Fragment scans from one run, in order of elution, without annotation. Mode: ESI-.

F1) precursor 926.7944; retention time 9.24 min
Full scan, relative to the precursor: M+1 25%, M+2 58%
mz_array = np.array([126.9052, 198.8406, 281.2512, 288.7792, 290.7753])
intensity_array = np.array([10000, 111, 107, 516, 114])

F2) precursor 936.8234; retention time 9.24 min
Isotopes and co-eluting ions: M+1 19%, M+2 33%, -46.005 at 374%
mz_array = np.array([126.9053, 172.9106, 288.7805, 290.7772])
intensity_array = np.array([10000, 326, 400, 139])

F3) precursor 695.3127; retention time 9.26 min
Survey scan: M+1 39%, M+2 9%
mz_array = np.array([126.9054, 695.3115])
intensity_array = np.array([5718, 10000])

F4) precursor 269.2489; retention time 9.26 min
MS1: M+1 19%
mz_array = np.array([269.2478])
intensity_array = np.array([10000])

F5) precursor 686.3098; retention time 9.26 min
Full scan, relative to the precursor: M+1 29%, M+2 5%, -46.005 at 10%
mz_array = np.array([126.9055, 312.2914, 496.2810, 641.5789])
intensity_array = np.array([10000, 1148, 426, 887])

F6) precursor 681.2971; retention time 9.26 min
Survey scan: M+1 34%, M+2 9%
mz_array = np.array([126.9050, 186.9239, 681.2985])
intensity_array = np.array([10000, 124, 618])

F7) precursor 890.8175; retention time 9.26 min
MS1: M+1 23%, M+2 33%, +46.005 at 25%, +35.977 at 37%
mz_array = np.array([126.9052, 288.7792])
intensity_array = np.array([10000, 306])

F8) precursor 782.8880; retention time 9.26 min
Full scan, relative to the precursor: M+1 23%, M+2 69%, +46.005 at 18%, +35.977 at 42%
mz_array = np.array([126.9051, 288.7794])
intensity_array = np.array([10000, 295])

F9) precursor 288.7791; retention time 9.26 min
mz_array = np.array([288.7786])
intensity_array = np.array([10000])

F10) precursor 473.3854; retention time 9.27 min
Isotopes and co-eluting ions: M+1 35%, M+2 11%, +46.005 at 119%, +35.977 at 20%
mz_array = np.array([473.2790, 473.3833])
intensity_array = np.array([1937, 10000])

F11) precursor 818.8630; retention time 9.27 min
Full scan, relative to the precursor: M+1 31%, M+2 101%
mz_array = np.array([126.9050, 196.8423, 288.7788])
intensity_array = np.array([10000, 121, 280])

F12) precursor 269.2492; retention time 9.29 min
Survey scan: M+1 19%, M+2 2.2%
mz_array = np.array([269.2487, 269.5369])
intensity_array = np.array([10000, 266])

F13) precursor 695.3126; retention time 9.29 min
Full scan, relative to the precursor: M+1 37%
mz_array = np.array([126.9054, 695.3114])
intensity_array = np.array([8325, 10000])

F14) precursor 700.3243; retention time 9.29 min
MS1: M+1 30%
mz_array = np.array([126.9052, 217.9921, 264.9913, 284.9978, 305.0058, 312.2918, 313.2904, 420.9442, 436.2640, 456.2726, 476.2785, 496.2832, 497.2865, 516.2862, 517.2980, 540.2739, 641.5167, 641.5729, 642.5754, 655.4329, 694.2733])
intensity_array = np.array([7603, 277, 868, 343, 963, 10000, 1321, 328, 489, 970, 1853, 1270, 685, 1160, 270, 365, 314, 8081, 2174, 284, 314])

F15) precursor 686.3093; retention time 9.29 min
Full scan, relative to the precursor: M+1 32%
mz_array = np.array([126.9052, 172.9078, 312.2893, 391.1067, 476.2737, 496.2856, 641.5742, 642.5760])
intensity_array = np.array([10000, 587, 1724, 498, 511, 766, 2529, 869])

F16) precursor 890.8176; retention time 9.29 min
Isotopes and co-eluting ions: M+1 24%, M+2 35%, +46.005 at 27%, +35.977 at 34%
mz_array = np.array([126.9052, 288.7797])
intensity_array = np.array([10000, 455])

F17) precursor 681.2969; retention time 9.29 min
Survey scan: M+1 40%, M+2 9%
mz_array = np.array([124.9266, 126.9052, 288.7792, 312.2930, 681.2968])
intensity_array = np.array([207, 10000, 172, 144, 436])

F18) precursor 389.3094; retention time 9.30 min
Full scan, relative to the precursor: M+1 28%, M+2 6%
mz_array = np.array([329.2879, 330.2883])
intensity_array = np.array([10000, 4949])

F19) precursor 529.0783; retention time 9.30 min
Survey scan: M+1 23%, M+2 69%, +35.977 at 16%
mz_array = np.array([112.9815, 126.9051, 365.1717, 472.2257, 473.3896])
intensity_array = np.array([5000, 10000, 3604, 2720, 3015])

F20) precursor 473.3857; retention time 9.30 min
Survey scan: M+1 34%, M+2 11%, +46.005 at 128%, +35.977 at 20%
mz_array = np.array([473.3846])
intensity_array = np.array([10000])

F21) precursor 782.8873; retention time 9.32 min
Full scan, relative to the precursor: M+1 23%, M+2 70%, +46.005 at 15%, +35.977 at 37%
mz_array = np.array([126.9052, 288.7781])
intensity_array = np.array([10000, 210])

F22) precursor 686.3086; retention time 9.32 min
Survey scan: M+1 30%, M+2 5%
mz_array = np.array([126.9051, 172.9081, 312.2897, 477.2807, 641.5707, 642.5744])
intensity_array = np.array([10000, 459, 835, 339, 2036, 762])

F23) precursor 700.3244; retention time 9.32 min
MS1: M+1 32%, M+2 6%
mz_array = np.array([126.9051, 264.9908, 284.9943, 305.0069, 312.2908, 313.2948, 314.2970, 405.0418, 456.2681, 457.2736, 476.2779, 477.2768, 478.9046, 496.2827, 497.2908, 516.2883, 517.2939, 540.2781, 541.2702, 544.4936, 641.5707, 642.5737])
intensity_array = np.array([6973, 356, 497, 933, 10000, 1919, 564, 336, 1362, 523, 1852, 410, 483, 1523, 329, 1986, 470, 329, 349, 383, 7559, 2578])

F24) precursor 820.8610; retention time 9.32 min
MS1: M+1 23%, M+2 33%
mz_array = np.array([126.9051, 196.8431, 288.7783, 290.7765])
intensity_array = np.array([10000, 137, 396, 120])

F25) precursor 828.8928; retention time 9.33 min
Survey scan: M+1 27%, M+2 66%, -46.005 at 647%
mz_array = np.array([126.9051, 172.9109, 288.7781])
intensity_array = np.array([10000, 324, 374])

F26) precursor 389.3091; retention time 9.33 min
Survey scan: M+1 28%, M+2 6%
mz_array = np.array([329.2853, 329.2968])
intensity_array = np.array([7915, 10000])

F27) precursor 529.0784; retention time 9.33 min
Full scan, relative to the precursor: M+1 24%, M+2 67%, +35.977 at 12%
mz_array = np.array([126.9058, 467.2256])
intensity_array = np.array([10000, 6099])

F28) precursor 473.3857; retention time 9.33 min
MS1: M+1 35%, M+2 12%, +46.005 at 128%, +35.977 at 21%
mz_array = np.array([457.3588, 473.3836])
intensity_array = np.array([1964, 10000])

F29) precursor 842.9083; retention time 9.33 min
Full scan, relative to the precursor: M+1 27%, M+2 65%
mz_array = np.array([126.9050, 288.7784])
intensity_array = np.array([10000, 332])

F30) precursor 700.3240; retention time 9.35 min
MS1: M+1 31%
mz_array = np.array([126.9053, 216.9936, 264.9884, 284.9951, 312.2913, 313.2937, 387.2769, 436.2644, 436.2911, 437.2696, 456.2671, 476.2777, 477.2772, 496.2774, 497.2870, 505.6012, 516.2899, 517.2945, 540.2762, 641.5738, 642.5762])
intensity_array = np.array([6011, 362, 362, 591, 10000, 1842, 324, 273, 235, 235, 534, 1538, 928, 839, 464, 349, 1404, 775, 508, 7935, 1818])

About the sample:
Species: Asparagopsis taxiformis
Instrument: Bruker timsTOF
Study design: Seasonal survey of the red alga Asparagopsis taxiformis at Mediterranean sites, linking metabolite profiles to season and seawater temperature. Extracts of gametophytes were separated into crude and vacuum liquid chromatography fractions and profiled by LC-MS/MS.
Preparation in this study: Freeze-dried biomass extracted with DCM:MeOH 2:1, fractionated by VLC (B', D', F', H', I'); Kinetex C18 reversed phase, water/acetonitrile with formic acid gradient, timsTOF Pro 2, negative ESI, DDA.
This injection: material: gametophyte thalli; sampling year: 2022; time: Fall; fractiontype: B'
Title: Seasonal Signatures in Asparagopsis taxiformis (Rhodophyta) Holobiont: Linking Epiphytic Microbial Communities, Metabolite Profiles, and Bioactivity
